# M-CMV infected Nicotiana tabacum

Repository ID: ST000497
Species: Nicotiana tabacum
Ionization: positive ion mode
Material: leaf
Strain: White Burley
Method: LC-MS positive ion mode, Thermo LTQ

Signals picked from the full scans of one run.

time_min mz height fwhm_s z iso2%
6.15 592.7 1.6e4 6 - -
6.16 982.2 6.5e4 4 1 -
6.16 987.9 5.4e4 3 1 -
6.16 698.3 4.1e4 4 - -
6.16 965.8 3.8e4 5 1 -
6.16 962.7 3.3e4 5 1 -
6.16 615.8 3.2e4 5 - -
6.16 910.5 2.2e4 7 - -
6.16 787.8 1.4e4 3 1 -
6.16 971.9 1.4e4 5 - -
6.17 848.7 4.2e4 9 - -
6.17 980.1 3.5e4 8 - -
6.17 984.4 2.8e4 5 - -
6.17 943.8 1.7e4 5 - -
6.17 876.8 1.7e4 6 - -
6.18 962.3 4.4e4 4 - -
6.18 853.9 3.2e4 12 - -
6.18 826.5 2.0e4 4 - -
6.18 929.8 1.7e4 4 1 -
6.18 806.9 1.5e4 4 - -
6.18 842.5 1.3e4 7 - -
6.18 878.3 3.1e4 3 - -
6.18 837.6 2.0e4 9 - -
6.18 863.8 1.7e4 10 - -
6.19 864.8 1.6e4 9 - -
6.19 998.8 1.5e4 6 - -
6.19 861.3 1.5e4 3 - -
6.20 624.4 6.6e4 4 - -
6.20 798.5 6.0e4 5 - -
6.20 881.3 5.7e4 17 - -
6.20 887.8 4.9e4 9 - -
6.20 625.5 4.9e4 5 - -
6.20 905.1 3.8e4 5 - -
6.20 639.7 2.4e4 8 - -
6.20 863.3 2.3e4 4 - -
6.20 812.7 1.5e4 9 - -
6.20 970.9 1.5e4 7 - -
6.20 616.8 1.5e4 7 1 -
6.20 964.6 1.5e4 6 - -
6.20 448.2 1.4e4 6 - -
